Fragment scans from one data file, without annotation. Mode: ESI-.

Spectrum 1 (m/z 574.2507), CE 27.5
381.0977 10
153.0547 17
145.0283 13
113.0233 12
61.9870 999
59.0126 22

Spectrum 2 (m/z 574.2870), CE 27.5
61.9870 999

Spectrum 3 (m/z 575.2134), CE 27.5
575.2127 129
381.0977 54
163.0392 64
145.0285 999
119.0491 58
117.0335 221
113.0233 131
85.0282 67
71.0125 76
59.0125 75

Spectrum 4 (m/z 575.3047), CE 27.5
575.3045 196
456.3199 194
455.3167 999
438.3093 17
437.3053 107
74.9897 798
71.0490 18
61.9870 15
59.0125 17

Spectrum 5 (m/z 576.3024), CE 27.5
225.0071 27
164.9855 20
152.9853 14
134.9747 11
94.9796 31
80.9639 127
79.9561 20
78.9845 11
71.0125 13
61.9870 999

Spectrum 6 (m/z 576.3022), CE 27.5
80.9641 14
69.3842 22
61.9870 999

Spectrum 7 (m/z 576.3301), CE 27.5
503.2966 139
502.2941 762
278.2202 101
277.2171 999
224.0688 112
168.0420 42
152.9948 39
80.9639 40
78.9577 257
59.0125 286

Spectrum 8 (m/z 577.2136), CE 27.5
577.2124 999
307.0665 241
269.1393 264
145.0134 284
119.0338 239
101.0232 693
89.0232 475
83.0126 289
71.0125 490
59.0125 823

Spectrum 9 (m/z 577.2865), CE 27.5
577.2862 947
415.2335 276
161.0447 221
119.0339 361
113.0233 341
101.0232 596
89.0231 721
85.0282 303
71.0126 947
59.0125 999

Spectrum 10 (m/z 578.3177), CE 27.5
578.3184 999
449.2756 275
287.2227 138
175.0394 103
160.0158 98
146.0448 80
128.0343 403
102.0549 264
71.0126 92
59.0125 107

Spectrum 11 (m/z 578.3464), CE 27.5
505.3138 94
504.3099 678
280.2361 94
279.2329 999
224.0685 97
168.0422 40
80.9639 70
78.9578 253
61.9871 91
59.0125 233

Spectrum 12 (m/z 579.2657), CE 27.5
579.2663 380
400.2054 126
399.2022 999
119.0339 82
113.0233 116
101.0232 221
89.0232 235
85.0282 106
71.0125 309
59.0125 530

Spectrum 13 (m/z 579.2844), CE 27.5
579.2846 999
225.0071 167
164.9856 143
152.9852 65
148.9904 76
94.9797 186
80.9639 793
79.9560 116
78.9846 76
71.0126 88

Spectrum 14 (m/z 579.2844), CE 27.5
579.2844 999
225.0071 147
164.9854 115
148.9905 60
94.9796 156
80.9639 756
79.9561 110
78.9846 65
71.0125 75
61.9871 67

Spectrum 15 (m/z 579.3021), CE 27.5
579.3018 999
417.2487 316
271.0612 344
151.0027 543
119.0491 256
101.0232 392
89.0232 423
85.0282 255
71.0125 766
59.0125 766

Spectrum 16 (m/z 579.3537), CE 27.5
579.3538 106
519.3318 40
476.3464 18
475.3426 108
471.3114 35
457.3328 33
439.3217 45
423.2905 17
61.9871 21
59.0125 999

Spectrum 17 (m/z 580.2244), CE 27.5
137.0232 16
101.0232 11
89.0231 16
71.0125 18
61.9870 999
59.0125 19

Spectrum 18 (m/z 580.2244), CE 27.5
239.0549 10
123.0074 15
61.9870 999

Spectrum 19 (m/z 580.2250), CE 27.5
418.1587 17
181.0499 10
166.0266 11
137.0234 12
71.0124 11
61.9870 999
59.0124 14

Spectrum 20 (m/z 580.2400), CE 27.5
327.2167 19
272.0645 26
271.0616 30
151.0029 23
145.0287 17
119.0486 16
109.0286 13
71.0126 16
61.9870 999
59.0125 32

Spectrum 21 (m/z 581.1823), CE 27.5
581.1822 659
281.2488 301
236.9257 263
196.8941 503
180.8995 255
179.8914 357
152.9950 253
116.9274 269
115.9197 303
78.9577 999

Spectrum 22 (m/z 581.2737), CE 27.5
581.2759 197
309.2067 180
197.1175 155
152.9946 116
145.0288 91
78.9575 112
75.0075 111
71.0125 162
61.9870 999
59.0125 425

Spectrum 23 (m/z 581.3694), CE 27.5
277.2170 39
60.0159 11
59.0125 999

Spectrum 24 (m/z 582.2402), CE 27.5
61.9870 999

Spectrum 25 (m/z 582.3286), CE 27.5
61.9870 999
59.0126 32

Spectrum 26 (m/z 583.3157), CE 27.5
583.3155 999
225.0070 157
164.9854 114
152.9857 48
148.9908 51
134.9747 47
94.9796 156
80.9639 673
79.9560 96
71.0125 68

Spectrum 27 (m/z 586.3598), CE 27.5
586.3594 999
434.2396 80
229.1441 114
211.1334 94
167.1433 103
101.0232 144
89.0232 127
85.0283 81
71.0125 238
59.0125 273

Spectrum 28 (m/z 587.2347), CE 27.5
587.2344 367
162.0270 50
161.0235 999
135.0441 48
133.0285 279
101.0233 40
88.9867 44
85.0282 35
71.0125 52
59.0125 52

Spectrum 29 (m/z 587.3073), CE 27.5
587.3065 999
293.2124 109
152.9948 90
113.0233 111
99.0075 356
89.0231 131
78.9577 115
73.0281 107
71.0125 203
59.0125 191

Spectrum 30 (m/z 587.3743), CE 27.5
587.3733 789
502.3067 17
163.0392 19
146.0317 61
145.0286 999
121.0284 29
119.0491 121
118.0365 19
117.0335 307
59.0125 14

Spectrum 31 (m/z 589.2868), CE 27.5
547.2762 396
529.2653 338
119.0340 160
113.0233 381
101.0232 259
89.0232 340
85.0282 156
71.0126 529
61.9871 134
59.0125 999

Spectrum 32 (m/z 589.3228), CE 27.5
471.3491 15
277.2177 16
152.9949 14
145.0287 19
78.9578 13
76.0107 11
75.0075 999
72.9918 18
59.0125 12

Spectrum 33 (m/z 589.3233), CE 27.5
76.0108 11
75.0075 999
72.9919 13

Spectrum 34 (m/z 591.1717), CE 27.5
179.0555 65
161.0235 168
133.0286 55
119.0339 87
113.0233 80
101.0233 76
89.0232 214
71.0125 172
61.9870 134
59.0125 999

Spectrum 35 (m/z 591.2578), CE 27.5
591.2585 483
381.1316 120
363.1214 443
227.1286 124
209.1177 852
152.9949 562
96.9684 91
83.0490 76
78.9578 999
61.9870 74

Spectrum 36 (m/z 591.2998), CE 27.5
456.3194 10
455.3159 52
269.0456 10
90.9847 999
61.9870 18

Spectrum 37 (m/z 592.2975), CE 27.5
80.9639 26
79.9561 11
61.9870 999

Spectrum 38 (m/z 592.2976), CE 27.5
61.9870 999

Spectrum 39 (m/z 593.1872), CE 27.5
251.1288 77
179.0341 90
177.0185 999
161.0235 78
149.0235 147
135.0442 57
133.0286 120
123.0440 125
71.0134 80
59.0132 109

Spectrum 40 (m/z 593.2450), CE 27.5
593.2488 999
413.1817 271
251.1286 771
207.1386 378
177.0186 794
101.0233 180
99.0439 370
89.0232 206
71.0125 297
59.0125 468

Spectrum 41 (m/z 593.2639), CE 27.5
593.2637 999
225.0070 176
164.9856 96
148.9904 49
94.9797 139
80.9639 539
79.9561 341
78.9847 53
71.0126 58
61.9870 184

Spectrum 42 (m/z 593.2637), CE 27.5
593.2637 999
225.0071 165
164.9856 102
152.9856 63
94.9796 134
80.9639 597
79.9561 371
78.9847 53
71.0126 60
61.9870 52

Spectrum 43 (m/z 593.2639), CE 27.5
593.2634 999
225.0069 162
164.9855 123
148.9904 64
94.9796 154
80.9639 686
79.9560 111
78.9847 51
71.0125 82
61.9870 301

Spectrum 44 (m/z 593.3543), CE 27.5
507.3552 182
489.3438 398
145.0286 263
119.0492 116
113.0233 183
101.0232 191
85.0283 189
71.0126 334
61.9870 760
59.0125 999

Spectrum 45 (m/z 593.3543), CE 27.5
507.3539 170
490.3450 59
489.3429 361
161.0234 115
113.0235 118
101.0230 93
85.0283 106
71.0125 186
61.9870 999
59.0125 746

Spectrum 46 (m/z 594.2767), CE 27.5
137.0233 14
71.0126 11
61.9870 999
59.0125 14

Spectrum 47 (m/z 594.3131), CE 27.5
225.0069 19
210.0484 19
209.0451 53
122.0317 27
121.0285 113
94.9797 14
80.9639 70
79.9562 14
71.0127 11
61.9870 999

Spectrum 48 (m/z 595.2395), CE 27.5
595.2388 488
269.1393 999
265.0716 370
205.0501 301
163.0392 475
161.0597 314
145.0286 507
119.0492 392
61.9870 430
59.0125 570

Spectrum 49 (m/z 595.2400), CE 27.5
595.2405 114
223.0610 41
163.0394 72
146.0320 47
145.0286 999
119.0492 96
117.0335 239
113.0234 37
71.0125 49
59.0125 88

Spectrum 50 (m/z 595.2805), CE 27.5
595.2789 999
225.0068 166
209.0451 82
164.9854 127
152.9853 64
121.0284 159
94.9796 141
80.9639 643
79.9561 101
71.0125 71

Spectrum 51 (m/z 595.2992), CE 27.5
595.2972 999
433.2443 224
179.0551 101
119.0339 246
113.0234 195
101.0232 390
89.0232 441
85.0282 138
71.0125 496
59.0125 726

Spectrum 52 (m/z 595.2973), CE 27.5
595.2961 412
535.2760 387
433.1510 430
119.0339 279
113.0232 240
101.0232 400
89.0231 673
71.0125 633
61.9870 999
59.0125 755

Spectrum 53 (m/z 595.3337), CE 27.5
595.3337 999
433.2809 206
145.0285 97
113.0234 125
101.0233 245
89.0232 136
85.0283 168
71.0125 352
61.9870 334
59.0125 308

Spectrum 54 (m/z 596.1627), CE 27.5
180.0375 26
179.0341 63
161.0237 38
145.0284 37
135.0442 36
113.0235 24
85.0282 24
71.0126 39
61.9870 999
59.0125 137

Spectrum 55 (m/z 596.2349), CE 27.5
145.0286 12
61.9870 999
59.0125 11

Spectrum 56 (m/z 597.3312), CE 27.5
597.3315 999
299.0436 45
225.0069 121
164.9854 104
148.9905 70
94.9797 117
80.9639 607
79.9560 82
78.9846 48
71.0125 73

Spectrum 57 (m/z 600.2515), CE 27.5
161.0233 16
71.0126 10
61.9870 999
59.0126 14

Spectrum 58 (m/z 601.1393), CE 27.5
601.1360 31
259.0219 38
96.9684 999
96.9589 373
78.9578 541

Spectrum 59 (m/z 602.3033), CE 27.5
163.0392 19
161.0235 11
145.0285 22
119.0491 25
101.0231 10
71.0125 12
61.9870 999
59.0125 16

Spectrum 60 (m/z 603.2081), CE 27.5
603.2079 111
163.0392 67
146.0319 46
145.0286 999
143.0493 29
119.0492 102
117.0335 222
101.0232 28
71.0125 38
59.0125 85

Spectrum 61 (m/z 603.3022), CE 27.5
307.1913 999
289.1811 945
253.0924 423
245.1908 181
209.1176 249
115.9196 170
101.0231 114
71.0125 122
61.9870 336
59.0125 422

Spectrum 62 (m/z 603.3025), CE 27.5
307.0955 61
171.1021 118
152.9949 99
145.0288 109
89.0232 999
88.9868 709
88.0026 103
87.0075 57
78.9577 160
60.9917 95

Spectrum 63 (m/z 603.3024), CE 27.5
277.2169 23
145.0284 56
117.0332 23
89.0232 999
88.9868 375
88.0027 96
87.0074 60
78.9579 23
60.9918 71
59.0124 37

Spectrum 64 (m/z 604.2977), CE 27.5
488.3495 11
485.3294 12
209.1179 12
145.0286 11
96.9587 11
78.9579 21
71.0128 12
61.9870 999
59.0125 13

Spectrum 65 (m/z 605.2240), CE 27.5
605.2248 199
193.0500 121
175.0393 999
161.0235 92
160.0157 584
134.0364 114
132.0207 151
113.0233 152
71.0125 89
59.0125 187

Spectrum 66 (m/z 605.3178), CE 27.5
309.2072 597
253.0928 248
225.0060 202
101.0231 209
94.9796 226
80.9639 999
78.9578 396
71.0125 278
61.9870 530
59.0125 356

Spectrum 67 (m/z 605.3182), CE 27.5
309.2068 797
291.1967 319
253.0926 394
197.1178 296
152.9949 163
101.0233 180
78.9578 639
71.0126 244
61.9870 999
59.0126 365

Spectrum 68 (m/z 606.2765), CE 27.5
145.0286 12
61.9870 999

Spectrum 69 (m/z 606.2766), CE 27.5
78.9578 10
61.9870 999

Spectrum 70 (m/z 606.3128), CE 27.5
225.0071 39
164.9853 30
152.9959 17
148.9907 17
94.9795 37
80.9639 183
79.9560 42
78.9847 16
71.0125 30
61.9870 999

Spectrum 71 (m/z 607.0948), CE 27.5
607.0923 261
461.0744 78
301.0355 126
286.0436 98
285.0403 999
133.0284 79
113.0232 67
99.0076 79
72.9919 54
71.0125 86

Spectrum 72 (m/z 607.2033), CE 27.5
607.2000 195
177.0185 999
161.0235 205
149.0235 146
133.0285 182
123.0441 144
113.0232 138
85.0282 71
71.0125 102
59.0125 94

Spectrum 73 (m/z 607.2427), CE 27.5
607.2421 999
225.0070 164
164.9854 113
120.9955 75
94.9797 147
80.9639 645
79.9561 137
78.9847 61
71.0126 100
61.9870 180

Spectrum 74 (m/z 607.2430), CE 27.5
607.2429 999
225.0070 147
164.9854 120
152.9851 60
94.9796 155
90.9847 87
80.9639 703
79.9561 164
71.0125 91
61.9870 672

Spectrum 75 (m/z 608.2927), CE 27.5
137.0233 10
61.9870 999

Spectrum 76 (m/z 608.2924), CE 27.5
225.0070 41
164.9852 31
148.9907 14
134.9747 13
94.9796 41
80.9639 179
79.9561 24
78.9847 14
71.0125 25
61.9870 999

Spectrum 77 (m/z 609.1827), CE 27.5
609.1824 975
459.1145 138
301.0717 830
151.0028 999
149.0598 191
134.0364 269
107.0128 230
65.0019 139
61.9870 440
59.0125 79

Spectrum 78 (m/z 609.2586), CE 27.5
609.2581 999
225.0069 152
164.9854 126
148.9904 65
94.9796 141
80.9639 668
79.9560 117
78.9845 62
71.0126 82
61.9870 301

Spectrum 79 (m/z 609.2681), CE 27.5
609.2676 999
315.0486 115
293.2122 403
241.0115 254
223.1340 57
223.0012 80
195.1382 92
152.9949 732
96.9684 125
78.9577 690

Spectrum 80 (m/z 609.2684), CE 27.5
609.2670 999
315.0489 114
293.2124 388
241.0115 248
223.0012 62
195.1385 83
152.9950 724
96.9684 113
78.9578 615
61.9871 140

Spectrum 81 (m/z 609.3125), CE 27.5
609.3124 999
447.2598 281
429.2478 47
113.0232 79
101.0232 179
89.0232 126
85.0282 80
73.0282 37
71.0125 231
59.0125 321

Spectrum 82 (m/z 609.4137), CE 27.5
609.4160 101
315.1942 250
294.2159 80
293.2122 999
279.1168 54
278.1134 659
246.1231 138
223.1335 178
195.1386 87
95.0490 307

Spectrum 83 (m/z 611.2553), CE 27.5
611.2540 941
431.1917 991
251.1286 999
207.1383 470
113.0231 121
101.0232 206
99.0440 338
89.0230 251
71.0126 430
59.0125 745

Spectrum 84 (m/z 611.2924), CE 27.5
551.2701 579
449.1462 237
125.0237 287
119.0337 254
113.0231 304
101.0232 255
89.0230 649
71.0126 788
61.9870 539
59.0126 999

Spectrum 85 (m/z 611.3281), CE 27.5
611.3278 695
432.2676 129
431.2648 999
161.0235 77
113.0233 120
101.0232 272
89.0232 172
85.0282 147
71.0125 354
59.0125 430

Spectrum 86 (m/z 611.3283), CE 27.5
611.3284 999
449.2756 218
113.0234 115
101.0232 272
89.0232 166
85.0283 172
73.0282 87
71.0125 351
61.9870 94
59.0125 353

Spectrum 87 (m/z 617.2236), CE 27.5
617.2239 104
223.0607 61
171.1018 43
163.0392 75
146.0319 43
145.0285 999
119.0491 87
117.0335 262
71.0125 46
59.0125 75

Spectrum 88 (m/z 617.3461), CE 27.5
617.3466 233
409.2360 120
391.2258 233
361.1050 98
255.2329 740
225.1130 109
207.1019 125
152.9949 610
96.9684 80
78.9578 999

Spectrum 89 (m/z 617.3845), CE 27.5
617.3847 999
497.3268 15
453.3393 13
163.0392 23
146.0320 46
145.0286 999
121.0284 18
119.0492 75
118.0365 10
117.0335 284

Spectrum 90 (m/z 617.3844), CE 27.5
617.3844 880
497.3257 16
453.3355 11
163.0390 18
146.0319 48
145.0285 999
121.0279 17
119.0491 69
118.0369 14
117.0335 280

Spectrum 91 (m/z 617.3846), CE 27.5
617.3846 956
497.3275 14
453.3395 15
163.0391 29
146.0321 47
145.0286 999
121.0286 16
119.0493 77
118.0370 11
117.0335 274

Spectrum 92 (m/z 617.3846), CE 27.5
617.3846 999
497.3284 22
453.3376 11
163.0399 16
146.0318 42
145.0286 995
121.0284 14
119.0491 73
117.0335 279

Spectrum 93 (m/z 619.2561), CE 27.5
619.2565 700
534.2222 156
533.2191 850
532.2114 86
519.1992 77
518.1959 446
473.1982 151
460.1864 157
459.1826 999
416.1646 148

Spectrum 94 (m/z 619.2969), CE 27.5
487.3424 208
152.9949 84
118.9798 361
96.9589 101
89.0232 434
88.9868 999
78.9577 169
61.9872 97
60.9918 182
59.0125 106

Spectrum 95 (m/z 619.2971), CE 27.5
323.2226 110
253.0924 36
161.0238 33
118.9798 99
89.0232 247
88.9868 999
88.0028 33
61.9870 39
60.9918 162
59.0125 60

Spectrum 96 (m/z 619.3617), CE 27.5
619.3607 356
409.2358 129
391.2251 257
363.1216 137
256.2360 87
255.2327 885
209.1179 289
152.9949 625
96.9685 95
78.9578 999

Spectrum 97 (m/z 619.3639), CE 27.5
619.3643 353
602.3615 78
503.2804 270
402.2040 75
369.2068 258
163.0392 223
145.0285 999
121.0284 121
119.0492 232
117.0335 345

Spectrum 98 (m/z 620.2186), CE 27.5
598.7259 276
598.2240 407
179.0341 229
161.0235 999
146.0320 519
145.0285 780
135.0441 262
133.0285 605
118.0370 146
117.0334 331

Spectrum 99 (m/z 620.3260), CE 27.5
455.3171 106
179.0342 299
161.0235 499
151.0391 75
150.0314 50
135.0441 217
133.0286 161
123.0442 43
120.0114 999
113.0234 43

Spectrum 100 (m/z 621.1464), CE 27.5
299.0561 395
284.0326 225
179.0342 662
161.0235 999
151.0391 156
135.0442 398
133.0285 286
123.0441 71
113.0234 131
71.0125 99

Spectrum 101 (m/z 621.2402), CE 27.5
621.2413 999
351.0565 646
269.0454 239
113.0232 365
101.0232 901
89.0232 247
85.0282 249
83.0126 523
71.0125 454
59.0125 379

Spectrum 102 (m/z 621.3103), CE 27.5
621.3129 20
179.0344 18
161.0235 27
135.0443 13
121.9992 15
120.9954 999

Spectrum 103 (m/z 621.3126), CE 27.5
179.0340 682
161.0235 999
135.0442 490
133.0285 348
119.0339 282
113.0233 308
101.0233 249
89.0232 719
71.0126 550
59.0125 711

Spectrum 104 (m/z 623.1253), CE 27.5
302.0378 77
301.0351 999
285.0400 202
161.0235 318
151.0027 67
135.0442 76
133.0284 140
113.0233 82
71.0125 104
59.0124 70

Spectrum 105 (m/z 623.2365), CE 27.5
623.2336 755
477.1974 333
161.0236 947
145.0286 999
133.0286 314
117.0335 321
113.0234 245
99.0076 344
71.0125 249
61.9870 694

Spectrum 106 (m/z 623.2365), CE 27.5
623.2336 755
477.1974 333
161.0236 947
145.0286 999
133.0286 314
117.0335 321
113.0234 245
99.0076 344
71.0125 249
61.9870 694

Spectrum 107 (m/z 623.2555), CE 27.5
623.2585 999
495.2446 91
161.0235 201
127.0027 149
113.0233 89
101.0233 779
83.0126 409
73.0282 138
71.0126 151
59.0126 154

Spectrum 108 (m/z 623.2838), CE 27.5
591.2578 419
363.1214 310
209.1177 979
180.0376 210
179.0342 470
161.0235 551
152.9949 591
135.0443 329
133.0285 204
78.9578 999

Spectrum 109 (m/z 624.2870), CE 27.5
162.0267 10
161.0235 29
145.0280 11
133.0291 11
80.9638 10
71.0126 19
61.9870 999
59.0125 15

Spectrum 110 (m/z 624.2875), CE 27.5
162.0268 51
161.0235 128
135.0441 17
133.0287 43
113.0235 20
85.0281 12
80.9640 13
71.0126 14
61.9870 999
59.0125 16

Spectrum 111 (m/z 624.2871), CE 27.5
179.0340 20
162.0270 40
161.0235 101
145.0286 40
135.0441 20
133.0285 34
113.0234 21
71.0125 33
61.9870 999
59.0124 25

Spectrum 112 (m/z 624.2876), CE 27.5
161.0235 19
61.9870 999

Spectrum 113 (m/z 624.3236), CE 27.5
624.3251 549
162.0269 106
161.0235 271
133.0286 108
113.0234 66
85.0282 65
74.0234 260
71.0125 108
61.9870 999
59.0125 87

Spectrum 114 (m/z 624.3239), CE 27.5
624.3229 999
161.0235 249
133.0286 115
113.0233 89
101.0232 89
85.0282 92
74.0235 483
71.0125 169
61.9870 973
59.0125 132

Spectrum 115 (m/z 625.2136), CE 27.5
581.2245 137
269.1394 345
235.0602 112
161.0236 141
145.0286 999
134.0365 110
117.0335 245
71.0126 114
61.9870 420
59.0125 253

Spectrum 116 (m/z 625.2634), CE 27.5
625.2644 999
315.0483 88
309.2073 189
241.0117 232
197.1178 365
152.9949 626
113.0234 105
96.9684 114
78.9578 586
61.9870 82

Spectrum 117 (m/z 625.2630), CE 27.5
625.2630 999
315.0495 82
309.2068 148
241.0115 246
197.1176 441
152.9949 657
111.0804 82
96.9684 129
78.9577 618
61.9870 76

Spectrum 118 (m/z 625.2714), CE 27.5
415.1452 191
397.1351 284
227.1286 195
209.1177 999
161.0236 117
113.0234 117
101.0232 146
89.0232 153
71.0126 196
59.0125 223

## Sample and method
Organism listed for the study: Catalpa ovata
Mass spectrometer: Q Exactive
Study: Reference metabolome of Catalpa ovata, several tissues, redundant spectra removed
